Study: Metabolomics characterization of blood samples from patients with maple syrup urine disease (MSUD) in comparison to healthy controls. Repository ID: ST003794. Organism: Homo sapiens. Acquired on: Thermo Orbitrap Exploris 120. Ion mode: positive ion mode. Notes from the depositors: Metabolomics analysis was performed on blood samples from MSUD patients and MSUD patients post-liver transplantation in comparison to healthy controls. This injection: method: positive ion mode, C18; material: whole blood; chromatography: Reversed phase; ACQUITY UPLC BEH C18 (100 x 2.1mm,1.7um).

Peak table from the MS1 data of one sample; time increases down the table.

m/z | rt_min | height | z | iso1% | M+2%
194.0810 | 3.44 | 9.7e6 | 1 | 10 | -
216.0627 | 3.44 | 9.6e5 | - | - | -
73.5323 | 3.46 | 1.1e7 | - | - | -
100.0247 | 3.46 | 1.0e7 | - | - | -
103.1120 | 3.46 | 8.8e6 | - | - | -
82.0143 | 3.46 | 7.6e6 | - | - | -
396.1755 | 3.46 | 9.2e5 | - | - | -
378.1660 | 3.46 | 7.7e5 | - | - | -
114.0735 | 3.49 | 9.2e6 | - | - | -
95.0442 | 3.49 | 6.4e6 | - | - | -
81.0704 | 3.49 | 2.8e6 | - | - | -
102.0916 | 3.50 | 1.1e7 | - | - | -
88.0761 | 3.50 | 6.6e6 | - | - | -
105.0035 | 3.50 | 3.8e6 | - | - | -
187.1439 | 3.50 | 1.2e6 | - | - | -
73.5323 | 3.51 | 1.3e7 | - | - | -
84.0952 | 3.51 | 1.9e6 | - | - | -
102.0342 | 3.51 | 1.6e6 | - | - | -
209.1645 | 3.51 | 1.2e6 | - | - | -
202.0859 | 3.51 | 1.1e6 | - | - | -
219.1125 | 3.51 | 1.1e6 | - | - | -
187.1076 | 3.51 | 9.4e5 | - | - | -
130.0168 | 3.52 | 4.0e6 | - | - | -
346.1964 | 3.52 | 3.2e6 | 1 | 19 | -
378.2144 | 3.52 | 2.5e6 | 1 | 20 | -
74.0329 | 3.52 | 1.7e6 | - | - | -
425.2235 | 3.52 | 1.6e6 | - | - | -
190.6232 | 3.52 | 8.4e5 | - | - | -
554.5882 | 3.52 | 7.7e5 | 3 | 147 | -
82.0142 | 3.53 | 7.7e6 | - | - | -
398.2045 | 3.53 | 3.0e6 | 1 | 26 | 52
408.2334 | 3.53 | 1.5e6 | 1 | 33 | -
540.7771 | 3.53 | 7.8e5 | - | - | -
385.3164 | 3.54 | 7.9e6 | 1 | 23 | -
322.2482 | 3.54 | 7.4e6 | 1 | 23 | -
357.2850 | 3.54 | 1.4e6 | - | - | -
476.3054 | 3.54 | 1.2e6 | - | - | -
458.2415 | 3.54 | 9.5e5 | 2 | 47 | -
202.1313 | 3.55 | 1.7e6 | 2 | 37 | -
84.0962 | 3.55 | 1.3e6 | - | - | -
172.0700 | 3.55 | 8.2e5 | - | - | -
88.0761 | 3.56 | 6.2e6 | - | - | -
114.0735 | 3.57 | 9.6e6 | - | - | -
100.0246 | 3.57 | 9.0e6 | - | - | -
83.0860 | 3.57 | 5.1e6 | - | - | -
88.1125 | 3.58 | 4.8e6 | - | - | -
214.0626 | 3.58 | 4.3e6 | 1 | 11 | 36
322.1754 | 3.58 | 1.3e6 | - | - | -
95.0494 | 3.58 | 1.1e6 | - | - | -
118.0350 | 3.59 | 1.2e6 | - | - | -
123.0553 | 3.60 | 3.1e6 | - | - | -
245.1855 | 3.60 | 1.4e6 | - | - | -
102.1280 | 3.61 | 1.3e7 | - | - | -
335.1052 | 3.62 | 1.1e7 | 1 | 17 | 4
95.0442 | 3.62 | 6.5e6 | - | - | -
84.0961 | 3.62 | 1.5e6 | - | - | -
81.0704 | 3.63 | 2.9e6 | - | - | -
74.0328 | 3.63 | 2.1e6 | - | - | -
100.0247 | 3.64 | 1.0e7 | - | - | -
82.0143 | 3.64 | 8.1e6 | - | - | -
84.0669 | 3.64 | 2.0e6 | - | - | -
84.0772 | 3.64 | 1.5e6 | - | - | -
104.0611 | 3.64 | 1.5e6 | - | - | -
102.0916 | 3.65 | 1.1e7 | - | - | -
88.0761 | 3.65 | 6.7e6 | - | - | -
639.8552 | 3.65 | 1.8e6 | 2 | 59 | -
114.0735 | 3.66 | 9.3e6 | - | - | -
83.5364 | 3.66 | 8.2e6 | - | - | -
86.0969 | 3.67 | 3.3e6 | - | - | -
102.1280 | 3.68 | 1.4e7 | - | - | -
520.3312 | 3.68 | 8.7e5 | - | - | -
81.0703 | 3.70 | 2.8e6 | - | - | -
437.8632 | 3.71 | 2.0e6 | 3 | 45 | -
74.0329 | 3.72 | 2.0e6 | - | - | -
102.0916 | 3.73 | 1.0e7 | - | - | -
94.0653 | 3.73 | 1.1e6 | - | - | -
95.0442 | 3.75 | 7.3e6 | - | - | -
778.3857 | 3.75 | 3.0e6 | - | - | -
464.2509 | 3.75 | 1.3e6 | 2 | 43 | -
778.1349 | 3.76 | 5.0e6 | - | - | -
783.3768 | 3.76 | 1.4e6 | 2 | 75 | -
88.0761 | 3.77 | 6.3e6 | - | - | -
74.0328 | 3.77 | 2.6e6 | - | - | -
783.6266 | 3.77 | 1.2e6 | - | - | -
530.2610 | 3.77 | 1.0e6 | 3 | 97 | -
467.3217 | 3.78 | 1.6e6 | - | - | -
417.2334 | 3.78 | 9.3e5 | - | - | -
1036.8414 | 3.78 | 9.3e5 | - | - | -
1037.1766 | 3.78 | 8.2e5 | - | - | -
777.8841 | 3.79 | 5.6e6 | 1 | 11 | -
777.6333 | 3.79 | 3.9e6 | 1 | 38 | -
73.5323 | 3.80 | 1.4e7 | - | - | -
81.0703 | 3.80 | 3.1e6 | - | - | -
172.0699 | 3.80 | 9.2e5 | - | - | -
102.0916 | 3.83 | 1.1e7 | - | - | -
88.1125 | 3.83 | 5.3e6 | - | - | -
103.1120 | 3.83 | 9.1e6 | - | - | -
84.0781 | 3.83 | 2.3e6 | - | - | -
742.1296 | 3.85 | 1.2e6 | - | - | -
947.9632 | 3.85 | 8.5e5 | - | - | -
100.0247 | 3.86 | 1.1e7 | - | - | -
82.0143 | 3.86 | 9.0e6 | - | - | -
594.1057 | 3.86 | 1.9e6 | - | - | -
594.5067 | 3.86 | 9.1e5 | - | - | -
742.3801 | 3.86 | 8.6e5 | - | - | -
114.0735 | 3.86 | 9.1e6 | 1 | 5 | -
84.0670 | 3.86 | 2.2e6 | - | - | -
948.7143 | 3.86 | 1.8e6 | - | - | -
759.1725 | 3.86 | 1.8e6 | - | - | -
948.4642 | 3.86 | 1.7e6 | - | - | -
118.0350 | 3.86 | 1.3e6 | - | - | -
759.5717 | 3.86 | 1.0e6 | - | - | -
94.0654 | 3.87 | 1.1e6 | - | - | -
593.7046 | 3.88 | 1.4e6 | - | - | -
758.9721 | 3.89 | 2.1e6 | - | - | -
758.7721 | 3.89 | 2.0e6 | - | - | -
495.0884 | 3.89 | 8.2e5 | - | - | -
114.0735 | 3.90 | 9.5e6 | - | - | -
103.1120 | 3.90 | 7.9e6 | - | - | -
83.0860 | 3.90 | 5.8e6 | - | - | -
88.1125 | 3.90 | 5.6e6 | - | - | -
759.3717 | 3.90 | 1.2e6 | - | - | -
130.0168 | 3.90 | 4.1e6 | - | - | -
153.0398 | 3.91 | 8.1e5 | - | - | -
763.5659 | 3.92 | 1.1e6 | - | - | -
763.3653 | 3.92 | 8.3e5 | - | - | -
948.9644 | 3.92 | 8.1e5 | - | - | -
948.2137 | 3.93 | 1.4e6 | 1 | 77 | -
758.5713 | 3.93 | 8.1e5 | - | - | -
742.6303 | 3.93 | 7.9e5 | - | - | -
74.0328 | 3.93 | 2.3e6 | - | - | -
84.0958 | 3.94 | 2.1e6 | - | - | -
374.2276 | 3.94 | 9.9e5 | - | - | -
102.0916 | 3.95 | 1.1e7 | - | - | -
198.1274 | 3.95 | 1.3e6 | - | - | -
281.1952 | 3.96 | 1.6e6 | - | - | -
303.1770 | 3.96 | 1.3e6 | - | - | -
919.9518 | 3.98 | 1.0e6 | - | - | -
84.0950 | 3.99 | 2.1e6 | - | - | -
735.9626 | 3.99 | 1.1e6 | - | - | -
94.0654 | 3.99 | 9.9e5 | - | - | -
736.1636 | 4.00 | 1.2e6 | - | - | -
172.1329 | 4.00 | 2.0e6 | - | - | -
114.0735 | 4.01 | 8.8e6 | - | - | -
88.0761 | 4.01 | 6.9e6 | - | - | -
84.0960 | 4.01 | 1.7e6 | - | - | -
82.0142 | 4.02 | 1.0e7 | - | - | -
95.0442 | 4.02 | 9.6e6 | - | - | -
88.1125 | 4.03 | 6.1e6 | - | - | -
91.0577 | 4.03 | 2.6e6 | - | - | -
74.0328 | 4.03 | 2.5e6 | - | - | -
495.4224 | 4.03 | 7.9e5 | - | - | -
302.2067 | 4.04 | 1.1e6 | - | - | -
170.1173 | 4.04 | 1.1e6 | - | - | -
188.1278 | 4.04 | 7.8e5 | - | - | -
102.0916 | 4.05 | 1.2e7 | - | - | -
495.0884 | 4.05 | 8.7e5 | - | - | -
593.9049 | 4.06 | 2.0e6 | - | - | -
88.1125 | 4.08 | 6.2e6 | - | - | -
289.1572 | 4.08 | 1.9e6 | - | - | -
125.9862 | 4.09 | 2.3e6 | - | - | -
132.1018 | 4.10 | 8.3e6 | - | - | -
279.1697 | 4.10 | 1.8e6 | - | - | -
594.3069 | 4.10 | 1.5e6 | - | - | -
102.0916 | 4.11 | 1.3e7 | - | - | -
238.1596 | 4.11 | 6.7e6 | 2 | 25 | -
88.0761 | 4.11 | 6.4e6 | 1 | 7 | -
83.0608 | 4.11 | 3.3e6 | - | - | -
511.2885 | 4.11 | 2.8e6 | 1 | 36 | 41
435.3320 | 4.11 | 2.6e6 | 1 | 24 | -
491.2984 | 4.11 | 2.2e6 | 1 | 31 | -
470.3690 | 4.11 | 2.1e6 | 1 | 28 | -
828.4235 | 4.11 | 1.0e6 | - | - | -
475.3245 | 4.11 | 1.3e7 | 1 | 27 | 5
103.1120 | 4.11 | 8.3e6 | - | - | -
498.4002 | 4.11 | 3.6e6 | 1 | 27 | -
621.1923 | 4.11 | 1.0e6 | - | - | -
81.0703 | 4.12 | 3.3e6 | - | - | -
186.1122 | 4.14 | 9.9e5 | - | - | -
709.9339 | 4.15 | 7.9e5 | - | - | -
114.0735 | 4.15 | 9.3e6 | - | - | -
94.0654 | 4.15 | 1.1e6 | - | - | -
144.0687 | 4.16 | 1.7e6 | - | - | -
88.1125 | 4.17 | 6.3e6 | - | - | -
792.2434 | 4.17 | 1.3e6 | - | - | -
81.5211 | 4.18 | 1.9e6 | - | - | -
679.3528 | 4.18 | 9.8e5 | - | - | -
325.2212 | 4.18 | 7.9e5 | - | - | -
74.0328 | 4.18 | 3.3e6 | - | - | -
661.0582 | 4.18 | 7.7e5 | - | - | -
347.2031 | 4.19 | 1.9e6 | - | - | -
104.0626 | 4.19 | 9.0e5 | - | - | -
572.8131 | 4.20 | 3.7e6 | 2 | 72 | -
88.0761 | 4.21 | 7.0e6 | - | - | -
144.0686 | 4.21 | 1.9e6 | - | - | -
389.5336 | 4.21 | 1.2e6 | 3 | 83 | -
84.0961 | 4.22 | 1.7e6 | - | - | -
323.2167 | 4.22 | 8.2e5 | - | - | -
100.0247 | 4.22 | 1.1e7 | - | - | -
360.2120 | 4.22 | 2.9e6 | 1 | 20 | -
201.1230 | 4.22 | 9.4e5 | - | - | -
103.1120 | 4.23 | 8.3e6 | - | - | -
125.0379 | 4.23 | 3.5e6 | - | - | -
84.0670 | 4.23 | 2.2e6 | - | - | -
84.0783 | 4.23 | 1.9e6 | - | - | -
132.1018 | 4.24 | 7.8e6 | - | - | -
792.4101 | 4.24 | 1.2e6 | - | - | -
828.4238 | 4.25 | 1.0e6 | - | - | -
709.7900 | 4.25 | 8.4e5 | - | - | -
791.9085 | 4.26 | 1.5e6 | - | - | -
118.0864 | 4.27 | 2.6e6 | - | - | -
754.3968 | 4.27 | 8.4e5 | - | - | -
88.1125 | 4.28 | 6.5e6 | - | - | -
770.7331 | 4.29 | 9.9e5 | - | - | -
646.4828 | 4.30 | 1.0e6 | - | - | -
186.1122 | 4.31 | 2.9e6 | - | - | -
170.0628 | 4.31 | 1.2e6 | - | - | -
828.2561 | 4.31 | 1.1e6 | - | - | -
94.0652 | 4.31 | 9.3e5 | - | - | -
104.0626 | 4.31 | 9.3e5 | - | - | -
791.7428 | 4.31 | 7.8e5 | 3 | 179 | -
421.6570 | 4.31 | 7.7e5 | 2 | 82 | -
754.0631 | 4.33 | 1.2e6 | - | - | -
709.7906 | 4.33 | 8.3e5 | - | - | -
130.0168 | 4.33 | 4.3e6 | - | - | -
102.0916 | 4.34 | 1.3e7 | - | - | -
94.0653 | 4.34 | 1.2e6 | - | - | -
153.0393 | 4.34 | 1.0e6 | - | - | -
74.0327 | 4.35 | 2.6e6 | - | - | -
204.1224 | 4.36 | 1.6e6 | - | - | -
677.4937 | 4.36 | 1.2e6 | - | - | -
679.2093 | 4.36 | 1.0e6 | - | - | -
594.4323 | 4.36 | 8.8e5 | - | - | -
828.5893 | 4.36 | 1.1e6 | - | - | -
565.9236 | 4.36 | 1.1e6 | - | - | -
304.2112 | 4.36 | 8.6e5 | - | - | -
678.9229 | 4.36 | 8.4e5 | - | - | -
827.9215 | 4.36 | 8.0e5 | - | - | -
88.1125 | 4.37 | 7.0e6 | - | - | -
91.0577 | 4.37 | 2.4e6 | - | - | -
790.2415 | 4.37 | 1.1e6 | - | - | -
114.0735 | 4.39 | 8.7e6 | - | - | -
710.0764 | 4.39 | 8.0e5 | - | - | -
100.0247 | 4.40 | 1.1e7 | - | - | -
82.0143 | 4.40 | 1.1e7 | - | - | -
132.1019 | 4.40 | 7.3e6 | - | - | -
102.0916 | 4.40 | 1.1e7 | - | - | -
88.0761 | 4.40 | 6.7e6 | 1 | 6 | -
646.4824 | 4.41 | 9.3e5 | - | - | -
679.0659 | 4.42 | 1.1e6 | - | - | -
276.1257 | 4.42 | 1.0e6 | - | - | -
646.9122 | 4.42 | 9.1e5 | - | - | -
679.3516 | 4.42 | 7.9e5 | - | - | -
114.0735 | 4.43 | 8.3e6 | - | - | -
88.1125 | 4.43 | 7.0e6 | - | - | -
74.0329 | 4.43 | 2.9e6 | - | - | -
790.0754 | 4.43 | 1.2e6 | 3 | 118 | -
281.2663 | 4.43 | 8.5e5 | - | - | -
565.9248 | 4.43 | 8.3e5 | - | - | -
828.0894 | 4.43 | 9.1e5 | - | - | -
103.5608 | 4.44 | 1.3e7 | - | - | -
827.9217 | 4.45 | 1.2e6 | - | - | -
132.1018 | 4.46 | 7.0e6 | - | - | -
256.2629 | 4.46 | 2.1e6 | - | - | -
360.2118 | 4.46 | 1.2e6 | - | - | -
566.0488 | 4.46 | 1.1e6 | - | - | -
104.0625 | 4.46 | 9.8e5 | - | - | -
104.0610 | 4.47 | 1.7e6 | - | - | -
566.3008 | 4.47 | 1.1e6 | - | - | -
677.3505 | 4.47 | 9.3e5 | - | - | -
280.2629 | 4.47 | 3.3e6 | - | - | -
745.7129 | 4.47 | 2.4e6 | 3 | 123 | -
646.6260 | 4.47 | 1.2e6 | - | - | -
790.5763 | 4.47 | 8.9e5 | - | - | -
94.0654 | 4.48 | 1.2e6 | - | - | -
677.7810 | 4.48 | 9.7e5 | - | - | -
74.0331 | 4.49 | 2.8e6 | - | - | -
85.1016 | 4.49 | 2.5e6 | - | - | -
102.0917 | 4.51 | 1.2e7 | - | - | -
84.0669 | 4.51 | 2.2e6 | - | - | -
677.6373 | 4.51 | 1.1e6 | - | - | -
95.0442 | 4.53 | 1.2e7 | - | - | -
88.1125 | 4.53 | 8.0e6 | - | - | -
74.5311 | 4.53 | 4.0e6 | - | - | -
74.0330 | 4.53 | 2.6e6 | - | - | -
186.1487 | 4.53 | 1.1e6 | - | - | -
151.0280 | 4.53 | 7.9e5 | - | - | -
83.5363 | 4.54 | 1.2e7 | - | - | -
103.1120 | 4.54 | 8.9e6 | - | - | -
84.0956 | 4.54 | 2.5e6 | - | - | -
790.7444 | 4.54 | 9.1e5 | - | - | -
102.0917 | 4.54 | 1.4e7 | - | - | -
593.1835 | 4.54 | 9.9e5 | - | - | -
238.1070 | 4.55 | 1.3e6 | - | - | -
566.4266 | 4.56 | 2.0e6 | - | - | -
646.7692 | 4.56 | 1.0e6 | - | - | -
754.5635 | 4.58 | 8.4e5 | - | - | -
711.9070 | 4.59 | 7.7e5 | - | - | -
132.1019 | 4.61 | 7.5e6 | - | - | -
542.5391 | 4.61 | 9.5e5 | - | - | -
678.9233 | 4.61 | 7.7e5 | - | - | -
283.2819 | 4.62 | 3.6e6 | - | - | -
439.7163 | 4.62 | 1.7e6 | 2 | 55 | -
111.0394 | 4.62 | 7.7e5 | - | - | -
300.8030 | 4.63 | 8.3e5 | - | - | -
88.1125 | 4.64 | 8.1e6 | - | - | -
102.0916 | 4.65 | 1.2e7 | - | - | -
81.0704 | 4.65 | 3.2e6 | 1 | 8 | -
103.1120 | 4.65 | 8.2e6 | - | - | -
309.1260 | 4.65 | 6.8e6 | 1 | 17 | -
508.0241 | 4.65 | 1.1e6 | - | - | -
94.0653 | 4.67 | 1.0e6 | - | - | -
507.7736 | 4.68 | 8.7e5 | - | - | -
83.5364 | 4.68 | 1.2e7 | - | - | -
149.0477 | 4.68 | 1.6e6 | - | - | -
350.2531 | 4.68 | 8.9e5 | - | - | -
327.0073 | 4.69 | 7.8e5 | - | - | -
353.1157 | 4.70 | 2.3e6 | 1 | 26 | -
356.2634 | 4.72 | 4.8e6 | - | - | -
74.0328 | 4.72 | 3.6e6 | - | - | -
81.0703 | 4.72 | 2.8e6 | - | - | -
102.0916 | 4.72 | 1.3e7 | - | - | -
132.1018 | 4.72 | 7.4e6 | - | - | -
125.1122 | 4.72 | 1.7e6 | - | - | -
339.2369 | 4.73 | 4.3e6 | - | - | -
124.0412 | 4.73 | 3.7e6 | - | - | -
377.1927 | 4.73 | 8.0e5 | - | - | -
362.2220 | 4.74 | 1.1e6 | - | - | -
542.2885 | 4.74 | 8.7e5 | - | - | -
357.2667 | 4.74 | 8.5e5 | - | - | -
103.1120 | 4.76 | 7.8e6 | - | - | -
102.0916 | 4.77 | 1.3e7 | - | - | -
559.3439 | 4.77 | 3.4e6 | 1 | 22 | -
84.0671 | 4.77 | 2.4e6 | - | - | -
291.1602 | 4.77 | 1.9e6 | 2 | 55 | -
340.2404 | 4.77 | 8.8e5 | - | - | -
204.1050 | 4.78 | 8.2e6 | 1 | 12 | 7
104.0611 | 4.79 | 1.9e6 | - | - | -
84.0960 | 4.79 | 2.2e6 | - | - | -
94.0653 | 4.79 | 1.1e6 | - | - | -
132.1019 | 4.83 | 7.9e6 | - | - | -
163.1326 | 4.83 | 2.8e6 | - | - | -
84.0953 | 4.83 | 2.3e6 | - | - | -
185.1144 | 4.83 | 2.1e6 | - | - | -
193.6543 | 4.83 | 1.1e6 | - | - | -
83.5363 | 4.83 | 1.2e7 | - | - | -
88.1125 | 4.83 | 9.6e6 | - | - | -
88.0761 | 4.83 | 6.8e6 | - | - | -
303.1726 | 4.84 | 4.3e6 | 1 | 15 | -
180.1592 | 4.85 | 7.8e5 | - | - | -
103.1120 | 4.86 | 8.2e6 | - | - | -
677.4935 | 4.86 | 7.8e5 | - | - | -
82.0142 | 4.87 | 1.3e7 | - | - | -
95.5459 | 4.87 | 2.0e6 | - | - | -
100.0247 | 4.88 | 1.2e7 | - | - | -
754.0607 | 4.88 | 8.7e5 | - | - | -
102.0917 | 4.89 | 1.3e7 | - | - | -
114.0735 | 4.89 | 8.4e6 | - | - | -
74.0328 | 4.89 | 3.9e6 | - | - | -
104.0612 | 4.90 | 2.4e6 | - | - | -
145.0344 | 4.90 | 1.8e6 | - | - | -
243.0873 | 4.90 | 1.0e6 | - | - | -
405.2450 | 4.91 | 1.7e6 | 1 | 35 | -
136.0009 | 4.91 | 7.9e5 | - | - | -
151.0279 | 4.91 | 7.7e5 | - | - | -
84.0959 | 4.92 | 2.5e6 | - | - | -
383.2630 | 4.92 | 1.0e6 | - | - | -
266.1955 | 4.93 | 1.8e6 | - | - | -
135.0803 | 4.93 | 8.3e5 | - | - | -
103.0546 | 4.93 | 8.1e5 | - | - | -
333.2009 | 4.95 | 1.6e6 | - | - | -
84.0670 | 4.96 | 2.4e6 | - | - | -
355.0622 | 4.98 | 1.7e6 | - | - | -
146.0297 | 4.99 | 1.9e6 | - | - | -
104.0625 | 4.99 | 1.5e6 | - | - | -
102.0917 | 5.00 | 1.3e7 | - | - | -
124.0412 | 5.00 | 4.3e6 | - | - | -
445.1187 | 5.01 | 7.8e5 | - | - | -
82.0143 | 5.01 | 1.3e7 | 1 | 4 | -
81.0704 | 5.01 | 3.5e6 | 1 | 12 | -
91.0452 | 5.01 | 2.9e6 | - | - | -
102.0919 | 5.02 | 1.3e7 | - | - | -
74.0329 | 5.02 | 4.0e6 | - | - | -
100.0247 | 5.04 | 1.2e7 | - | - | -
95.0487 | 5.04 | 8.5e5 | - | - | -
114.0735 | 5.05 | 7.9e6 | - | - | -
83.0860 | 5.05 | 6.2e6 | - | - | -
585.2524 | 5.06 | 1.1e6 | 2 | 66 | -
94.0653 | 5.08 | 1.2e6 | - | - | -
94.0290 | 5.09 | 9.3e5 | - | - | -
151.0278 | 5.11 | 7.9e5 | - | - | -
82.0143 | 5.11 | 1.3e7 | - | - | -
84.0671 | 5.11 | 2.4e6 | - | - | -
165.0606 | 5.11 | 9.4e5 | - | - | -
398.6634 | 5.12 | 1.1e6 | 2 | 67 | -
143.1065 | 5.12 | 8.1e5 | - | - | -
88.1125 | 5.15 | 1.1e7 | - | - | -
85.0783 | 5.15 | 1.6e6 | - | - | -
310.3096 | 5.15 | 1.1e6 | - | - | -
83.5405 | 5.15 | 7.7e5 | - | - | -
